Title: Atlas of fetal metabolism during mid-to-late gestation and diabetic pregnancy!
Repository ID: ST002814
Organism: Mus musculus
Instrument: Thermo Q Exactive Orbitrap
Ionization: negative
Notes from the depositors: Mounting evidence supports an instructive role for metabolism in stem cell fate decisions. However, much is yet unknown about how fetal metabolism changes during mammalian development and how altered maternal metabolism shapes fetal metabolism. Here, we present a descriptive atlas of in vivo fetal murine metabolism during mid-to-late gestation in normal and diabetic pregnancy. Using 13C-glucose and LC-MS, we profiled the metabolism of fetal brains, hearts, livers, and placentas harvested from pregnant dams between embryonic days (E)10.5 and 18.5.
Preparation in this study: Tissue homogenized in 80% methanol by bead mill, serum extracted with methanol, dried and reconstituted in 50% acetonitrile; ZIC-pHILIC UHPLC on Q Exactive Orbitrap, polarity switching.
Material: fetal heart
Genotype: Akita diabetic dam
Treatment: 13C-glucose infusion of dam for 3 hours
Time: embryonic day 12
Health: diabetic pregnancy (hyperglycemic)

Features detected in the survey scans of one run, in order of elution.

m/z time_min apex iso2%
456.234 3.38 2.8e4 -
256.058 3.38 2.0e4 -
350.071 3.38 1.6e4 -
407.145 3.38 1.6e4 -
309.111 3.38 1.5e4 -
256.093 3.38 1.4e4 -
87.016 3.38 1.3e4 -
124.999 3.44 1.3e5 -
266.089 3.44 1.2e5 -
198.003 3.44 1.0e5 -
218.137 3.44 5.8e4 -
218.091 3.44 4.4e4 -
184.987 3.44 3.4e4 -
392.067 3.44 2.4e4 -
185.011 3.44 1.7e4 -
309.094 3.44 1.7e4 -
182.942 3.44 1.5e4 -
436.193 3.44 1.2e4 -
145.059 3.49 6.2e4 -
88.039 3.49 5.4e4 -
218.069 3.49 4.9e4 -
144.029 3.49 4.6e4 -
322.076 3.49 2.9e4 -
165.054 3.49 2.3e4 -
344.110 3.49 2.3e4 -
131.053 3.49 2.3e4 -
132.011 3.49 2.3e4 -
194.048 3.49 1.7e4 -
445.198 3.49 1.2e4 -
187.096 3.54 6.1e4 -
182.974 3.54 3.2e4 -
221.029 3.54 3.0e4 -
180.040 3.54 3.0e4 -
361.160 3.54 2.8e4 -
165.029 3.54 1.6e4 -
257.138 3.54 1.4e4 -
328.106 3.54 1.3e4 -
430.095 3.54 1.3e4 -
164.001 3.60 1.5e5 -
157.049 3.60 1.4e5 -
71.012 3.60 1.1e5 -
110.974 3.60 9.1e4 -
193.081 3.60 7.8e4 -
161.008 3.60 7.0e4 -
400.090 3.60 4.6e4 -
210.985 3.60 4.1e4 -
385.127 3.60 3.4e4 -
408.113 3.60 3.0e4 -
132.056 3.60 1.9e4 -
379.014 3.60 1.9e4 -
170.019 3.60 1.7e4 -
422.072 3.60 1.6e4 -
409.181 3.60 1.5e4 -
134.063 3.60 1.4e4 -
236.173 3.60 1.3e4 -
100.021 3.60 1.1e4 -
128.070 3.60 1.0e4 -
215.128 3.65 1.1e5 -
107.059 3.65 2.9e4 -
182.998 3.65 2.8e4 -
218.140 3.65 2.8e4 -
184.934 3.65 2.7e4 -
187.999 3.65 2.0e4 -
99.006 3.65 1.8e4 -
400.053 3.65 1.8e4 -
133.059 3.65 1.5e4 -
250.977 3.65 1.4e4 -
253.129 3.65 1.2e4 -
182.954 3.71 8.2e4 -
216.086 3.71 7.1e4 -
175.060 3.71 6.2e4 -
100.003 3.71 4.6e4 -
72.992 3.71 4.1e4 -
326.123 3.71 1.9e4 -
103.027 3.71 1.5e4 -
298.105 3.76 1.0e5 -
144.065 3.76 3.2e4 -
179.010 3.76 3.2e4 -
182.947 3.76 2.8e4 -
379.171 3.76 2.6e4 -
184.951 3.76 2.5e4 -
198.953 3.76 2.3e4 -
203.102 3.76 2.2e4 -
182.976 3.76 1.7e4 -
127.050 3.76 1.3e4 -
94.989 3.81 3.8e4 -
139.997 3.81 2.4e4 -
182.979 3.81 2.4e4 -
397.127 3.81 2.4e4 -
202.071 3.81 1.9e4 -
109.039 3.81 1.8e4 -
163.039 3.81 1.5e4 -
169.060 3.81 1.4e4 -
132.928 3.81 1.3e4 -
199.037 3.87 4.9e4 -
169.086 3.87 3.5e4 -
177.990 3.87 3.0e4 -
99.006 3.87 2.3e4 -
234.097 3.87 2.3e4 -
251.078 3.87 1.9e4 -
411.087 3.87 1.5e4 -
224.092 3.87 1.4e4 -
199.998 3.92 7.1e4 -
92.038 3.92 5.9e4 -
183.041 3.92 2.9e4 -
180.032 3.92 2.7e4 -
179.058 3.92 2.5e4 -
302.064 3.92 2.1e4 -
392.137 3.92 1.7e4 -
239.991 3.92 1.5e4 -
164.047 3.92 1.5e4 -
460.174 3.97 8.9e4 27
82.953 3.97 6.0e4 -
350.108 3.97 4.7e4 -
93.000 3.97 4.2e4 -
389.104 3.97 4.2e4 -
147.044 3.97 3.7e4 -
305.087 3.97 2.4e4 -
178.008 3.97 2.2e4 -
203.031 3.97 1.7e4 -
103.050 3.97 1.6e4 -
173.092 3.97 1.4e4 -
89.027 4.03 1.4e5 -
164.034 4.03 9.2e4 -
193.049 4.03 8.4e4 -
243.061 4.03 7.6e4 -
92.009 4.03 6.4e4 -
186.044 4.03 5.4e4 -
184.967 4.03 5.4e4 -
292.139 4.03 3.9e4 -
189.054 4.03 3.6e4 -
422.086 4.03 3.5e4 -
178.043 4.03 3.3e4 -
289.139 4.03 2.5e4 -
150.022 4.03 2.1e4 -
164.056 4.03 2.0e4 -
178.024 4.03 1.9e4 -
126.018 4.03 1.9e4 -
179.016 4.03 1.8e4 -
229.071 4.03 1.7e4 -
327.022 4.03 1.7e4 -
269.102 4.03 1.6e4 -
138.940 4.03 1.6e4 -
178.010 4.03 1.4e4 -
239.091 4.03 1.2e4 -
288.120 4.03 1.2e4 -
190.051 4.08 1.6e5 -
181.026 4.08 6.1e4 -
188.044 4.08 5.9e4 -
189.047 4.08 4.7e4 -
148.060 4.08 4.1e4 -
193.061 4.08 2.8e4 -
296.099 4.08 2.7e4 -
178.025 4.08 2.6e4 -
120.044 4.08 1.7e4 -
230.113 4.08 1.5e4 -
235.081 4.08 1.5e4 -
192.102 4.08 1.2e4 -
162.021 4.14 1.5e5 -
137.023 4.14 9.9e4 -
79.955 4.14 7.0e4 -
328.044 4.14 5.6e4 -
233.083 4.14 2.8e4 -
408.140 4.14 2.6e4 -
474.189 4.14 2.4e4 -
174.039 4.14 2.2e4 -
125.023 4.14 2.1e4 -
288.985 4.14 2.0e4 -
144.110 4.14 1.5e4 -
92.043 4.19 1.4e5 -
89.011 4.19 1.3e5 -
89.034 4.19 1.1e5 -
359.123 4.19 4.5e4 -
183.029 4.19 4.5e4 -
239.039 4.19 4.2e4 -
382.052 4.19 4.1e4 -
149.054 4.19 4.0e4 -
223.038 4.19 3.6e4 -
221.011 4.19 3.1e4 -
219.076 4.19 2.8e4 -
224.021 4.19 2.6e4 -
413.166 4.19 2.5e4 -
166.046 4.19 2.4e4 -
361.149 4.19 2.4e4 -
110.034 4.19 2.2e4 -
126.029 4.19 1.9e4 -
266.010 4.19 1.7e4 -
238.038 4.19 1.7e4 -
245.077 4.24 9.9e4 -
89.017 4.24 6.8e4 -
301.139 4.24 4.2e4 -
92.045 4.24 4.1e4 -
154.024 4.24 2.6e4 -
571.157 4.24 2.2e4 -
209.089 4.24 2.0e4 -
243.123 4.24 1.8e4 -
78.994 4.24 1.8e4 -
145.013 4.24 1.5e4 -
135.030 4.30 1.2e5 -
92.024 4.30 9.0e4 -
155.033 4.30 5.9e4 -
172.957 4.30 4.8e4 -
166.077 4.30 3.8e4 -
182.929 4.30 3.6e4 -
166.060 4.30 3.2e4 -
448.174 4.30 3.1e4 -
204.050 4.30 2.5e4 -
171.003 4.30 2.4e4 -
122.071 4.30 2.0e4 -
372.104 4.30 1.6e4 -
181.016 4.30 1.6e4 -
265.147 4.30 1.6e4 -
183.101 4.30 1.5e4 -
153.091 4.30 1.4e4 -
197.081 4.30 1.4e4 -
198.003 4.30 1.4e4 -
262.144 4.30 1.3e4 -
207.049 4.30 1.2e4 -
116.034 4.35 1.2e5 -
226.082 4.35 7.8e4 -
185.080 4.35 7.8e4 -
396.070 4.35 5.7e4 -
197.021 4.35 3.3e4 -
159.028 4.35 2.8e4 -
106.039 4.35 2.6e4 -
306.067 4.35 2.5e4 -
157.012 4.35 2.3e4 -
130.080 4.35 2.1e4 -
157.060 4.35 1.4e4 -
214.070 4.35 1.3e4 -
270.101 4.41 8.2e4 -
207.076 4.41 7.1e4 -
92.036 4.41 6.0e4 -
173.983 4.41 4.0e4 -
130.102 4.41 4.0e4 -
363.089 4.41 4.0e4 -
151.981 4.41 2.1e4 -
231.123 4.41 1.6e4 -
119.033 4.46 1.5e5 -
308.072 4.46 6.1e4 -
348.090 4.46 4.7e4 -
130.091 4.46 2.7e4 -
213.011 4.46 2.5e4 -
142.086 4.46 1.6e4 -
131.083 4.46 1.5e4 -
141.018 4.46 1.3e4 -
236.979 4.52 1.1e5 -
281.098 4.52 8.8e4 -
302.035 4.52 3.2e4 -
235.952 4.52 3.1e4 -
100.051 4.52 2.1e4 -
476.189 4.52 1.9e4 -
224.082 4.52 1.7e4 -
179.957 4.52 1.5e4 -
265.111 4.52 1.2e4 -
160.096 4.57 1.5e5 -
220.092 4.57 1.2e5 12
280.078 4.57 1.0e5 22
251.031 4.57 9.9e4 -
209.948 4.57 9.1e4 -
241.898 4.57 8.3e4 -
350.080 4.57 5.5e4 -
123.987 4.57 5.0e4 -
358.053 4.57 4.6e4 -
196.071 4.57 4.2e4 -
283.088 4.57 3.7e4 -
265.103 4.57 3.6e4 -
124.982 4.57 3.5e4 -
162.938 4.57 3.4e4 -
161.092 4.57 3.2e4 -
484.162 4.57 3.1e4 -
148.969 4.57 2.6e4 -
349.085 4.57 2.6e4 -
231.942 4.57 2.3e4 -
275.071 4.57 2.1e4 -
130.090 4.57 2.1e4 -
182.976 4.57 2.1e4 -
418.112 4.57 2.0e4 -
200.051 4.57 1.9e4 -
147.961 4.57 1.6e4 -
239.051 4.57 1.5e4 -
143.990 4.57 1.5e4 -
449.177 4.57 1.4e4 -
328.099 4.62 1.4e5 -
176.055 4.62 1.3e5 9
103.013 4.62 1.2e5 -
152.009 4.62 1.2e5 -
158.117 4.62 1.2e5 -
239.986 4.62 7.6e4 -
182.954 4.62 7.5e4 -
300.119 4.62 6.9e4 -
101.979 4.62 5.7e4 -
182.897 4.62 5.6e4 -
444.197 4.62 4.6e4 -
136.006 4.62 4.4e4 -
205.082 4.62 2.8e4 -
322.113 4.62 2.6e4 -
184.989 4.62 2.4e4 -
208.072 4.62 2.2e4 -
145.969 4.62 2.0e4 -
267.082 4.62 2.0e4 -
185.092 4.62 1.9e4 -
173.117 4.62 1.1e4 -
156.012 4.68 1.8e5 -
182.935 4.68 9.8e4 -
112.022 4.68 7.4e4 -
130.069 4.68 4.3e4 -
158.018 4.68 3.7e4 -
113.025 4.68 3.1e4 -
151.025 4.68 2.7e4 -
320.084 4.68 2.3e4 -
130.082 4.68 2.3e4 -
310.096 4.68 2.1e4 -
341.119 4.68 1.9e4 -
130.013 4.68 1.4e4 -
245.029 4.68 1.3e4 -
373.090 4.68 1.1e4 -
116.078 4.68 9.6e3 -
201.112 4.73 1.3e5 13
264.108 4.73 9.7e4 -
157.015 4.73 9.0e4 -
179.066 4.73 6.0e4 -
148.050 4.73 3.5e4 -
250.067 4.73 3.3e4 -
220.118 4.73 2.2e4 -
131.008 4.73 2.1e4 -
142.995 4.73 2.0e4 -
476.169 4.73 1.9e4 -
182.998 4.73 1.7e4 -
329.084 4.73 1.5e4 -
286.090 4.73 1.4e4 -
207.065 4.73 1.2e4 -
165.029 4.73 1.1e4 -
125.059 4.73 1.0e4 -
202.107 4.78 1.5e5 7
187.071 4.78 1.3e5 -
390.133 4.78 1.1e5 -
184.097 4.78 3.2e4 -
153.029 4.78 2.7e4 -
257.088 4.78 1.6e4 -
198.053 4.78 1.4e4 -
112.014 4.78 1.3e4 -
207.025 4.78 1.3e4 -
121.024 4.78 1.2e4 -
126.018 4.84 1.3e5 -
209.040 4.84 6.7e4 -
266.062 4.84 6.7e4 -
150.038 4.84 4.8e4 -
184.953 4.84 2.2e4 -
278.124 4.84 2.2e4 -
253.049 4.84 2.0e4 -
229.007 4.84 1.8e4 -
100.039 4.84 1.8e4 -
512.253 4.84 1.7e4 -
189.087 4.84 1.6e4 -
239.086 4.84 1.6e4 -
570.165 4.84 1.2e4 -
329.123 4.84 1.2e4 -
236.004 4.84 1.0e4 -
199.071 4.89 1.8e5 9
139.013 4.89 1.6e5 -
231.022 4.89 9.3e4 37
74.023 4.89 6.0e4 -
144.974 4.89 5.6e4 -
95.024 4.89 5.6e4 -
296.072 4.89 4.1e4 -
195.043 4.89 3.4e4 -
233.066 4.89 3.0e4 -
188.035 4.89 2.4e4 -
237.054 4.89 1.7e4 -
249.089 4.89 1.7e4 -
317.099 4.89 1.7e4 -
467.161 4.89 1.6e4 -
82.028 4.89 1.5e4 -
127.050 4.89 1.4e4 -
134.081 4.89 1.4e4 -
499.185 4.89 1.2e4 -
121.039 4.89 1.2e4 -
275.078 4.89 1.0e4 -
124.039 4.89 8.6e3 -
126.903 4.94 1.5e5 -
267.073 4.94 1.1e5 -
274.080 4.94 9.2e4 -
283.132 4.94 3.6e4 -
288.059 4.94 3.1e4 -
549.167 4.94 2.9e4 -
168.026 4.94 2.8e4 -
171.028 4.94 2.7e4 -
166.046 4.94 2.5e4 -
182.011 4.94 2.2e4 -
268.059 4.94 2.1e4 -
104.034 4.94 2.0e4 -
176.001 4.94 1.5e4 -
108.011 4.94 1.5e4 -
305.012 4.94 1.4e4 -
203.066 5.00 1.1e5 -
320.160 5.00 5.6e4 -
192.032 5.00 3.0e4 -
146.063 5.00 2.9e4 -
357.133 5.00 2.6e4 -
